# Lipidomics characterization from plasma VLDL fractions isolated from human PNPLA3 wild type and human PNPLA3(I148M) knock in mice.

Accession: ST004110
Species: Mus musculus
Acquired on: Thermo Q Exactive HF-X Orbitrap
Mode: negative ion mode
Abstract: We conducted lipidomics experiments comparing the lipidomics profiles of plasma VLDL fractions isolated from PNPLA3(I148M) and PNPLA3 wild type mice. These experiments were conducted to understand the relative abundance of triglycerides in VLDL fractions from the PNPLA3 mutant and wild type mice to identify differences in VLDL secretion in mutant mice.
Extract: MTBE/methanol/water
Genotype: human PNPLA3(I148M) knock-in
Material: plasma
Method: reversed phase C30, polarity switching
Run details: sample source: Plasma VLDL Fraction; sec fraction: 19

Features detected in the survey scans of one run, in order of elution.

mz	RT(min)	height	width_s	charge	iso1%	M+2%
286.1159	23.79	8.5e4	15	-	-	-
246.1211	23.79	8.1e4	6	-	-	-
361.1481	23.79	6.8e4	7	-	-	-
625.5770	23.80	1.1e5	32	-	-	-
310.9311	23.82	1.3e5	52	-	-	-
269.1400	23.82	1.1e5	14	-	-	-
249.1496	23.82	1.0e5	25	-	-	-
212.9877	23.82	6.7e4	10	-	-	-
229.1071	23.82	5.8e4	6	-	-	-
253.0890	23.83	1.2e5	29	-	-	-
249.1161	23.83	1.1e5	23	-	-	-
250.1599	23.85	1.2e5	35	-	-	-
203.0204	23.85	6.7e4	13	-	-	-
556.8716	23.86	1.2e5	10	-	-	-
262.9895	23.86	1.1e5	8	-	-	-
426.9512	23.88	1.0e5	23	-	-	-
262.1237	23.88	9.4e4	30	-	-	-
514.9212	23.88	9.3e4	31	-	-	-
579.5725	23.88	8.8e4	15	-	-	-
202.9179	23.88	8.1e4	7	-	-	-
606.8480	23.88	8.0e4	4	-	-	-
257.9394	23.89	1.4e5	16	-	-	-
229.0508	23.89	1.2e5	8	-	-	-
514.4542	23.89	9.9e4	19	-	-	-
225.8969	23.89	9.0e4	23	-	-	-
551.5419	23.89	8.5e4	8	-	-	-
255.1097	23.89	7.8e4	10	-	-	-
303.1316	23.89	7.3e4	10	-	-	-
444.9737	23.89	7.0e4	7	-	-	-
243.0602	23.90	1.3e5	33	-	-	-
510.8823	23.90	1.0e5	18	-	-	-
646.8567	23.90	8.1e4	9	-	-	-
323.0363	23.90	6.3e4	10	-	-	-
250.9806	23.92	1.2e5	150	-	-	-
371.1687	23.92	9.5e4	14	-	-	-
456.8975	23.92	9.2e4	20	-	-	-
521.9148	23.92	8.7e4	16	-	-	-
485.1617	23.92	8.4e4	4	-	-	-
279.1211	23.94	7.6e4	6	-	-	-
325.0340	23.94	7.6e4	8	-	-	-
248.7297	23.95	1.4e5	29	-	-	-
537.5258	23.95	1.2e5	104	-	-	-
454.4354	23.95	9.9e4	9	-	-	-
276.1038	23.95	8.9e4	10	-	-	-
301.5283	23.95	7.9e4	7	-	-	-
224.8669	23.96	1.8e5	26	-	-	-
334.9974	23.96	9.8e4	16	-	-	-
584.9061	23.98	9.8e4	16	-	-	-
468.4508	23.98	9.8e4	19	-	-	-
264.9344	23.98	9.7e4	10	-	-	-
486.4236	23.98	8.8e4	12	-	-	-
341.1083	23.98	7.9e4	7	-	-	-
290.1110	23.98	7.7e4	8	-	-	-
835.8116	23.98	7.5e4	9	-	-	-
248.8311	23.99	1.1e5	12	-	-	-
346.8721	23.99	1.1e5	7	-	-	-
269.1401	23.99	9.4e4	12	-	-	-
300.9758	23.99	9.3e4	17	-	-	-
264.0951	23.99	7.4e4	10	-	-	-
287.0695	24.01	1.6e5	126	-	-	-
314.1089	24.01	1.3e5	15	-	-	-
544.9670	24.01	1.0e5	51	-	-	-
453.1362	24.01	9.4e4	8	-	-	-
557.5040	24.02	9.8e4	15	-	-	-
400.1086	24.04	8.7e4	12	-	-	-
427.1563	24.05	1.2e5	44	-	-	-
249.0231	24.05	1.0e5	11	-	-	-
756.9457	24.05	9.0e4	18	-	-	-
258.1213	24.05	7.6e4	7	-	-	-
358.0868	24.07	9.1e4	8	-	-	-
492.8555	24.07	8.1e4	4	-	-	-
470.9726	24.07	5.7e4	6	-	-	-
606.8488	24.08	1.0e5	15	-	-	-
702.5883	24.08	9.7e4	21	-	-	-
852.9641	24.08	8.4e4	11	-	-	-
378.9184	24.08	7.5e4	12	-	-	-
525.4709	24.08	6.7e4	12	-	-	-
539.5051	24.10	9.7e4	17	-	-	-
229.1082	24.10	8.8e4	9	-	-	-
231.0483	24.10	8.4e4	20	-	-	-
221.1543	24.11	9.8e4	47	-	-	-
556.8714	24.11	9.8e4	12	-	-	-
724.8734	24.11	7.9e4	6	-	-	-
344.0909	24.13	1.0e5	33	-	-	-
466.9445	24.13	9.4e4	12	-	-	-
508.8929	24.13	7.8e4	6	-	-	-
224.8635	24.14	1.6e5	5	-	-	-
219.1094	24.14	6.7e4	11	-	-	-
247.7951	24.15	9.6e4	30	-	-	-
249.1199	24.15	8.7e4	9	-	-	-
535.9352	24.17	1.0e5	12	-	-	-
542.4862	24.17	1.0e5	20	-	-	-
230.0414	24.17	1.0e5	33	-	-	-
219.0983	24.17	1.0e5	14	-	-	-
572.8876	24.17	9.5e4	14	-	-	-
229.9373	24.17	8.5e4	6	-	-	-
713.6212	24.17	8.3e4	18	-	-	-
514.4544	24.18	9.1e4	10	-	-	-
255.1097	24.18	8.5e4	11	-	-	-
294.9534	24.18	8.0e4	6	-	-	-
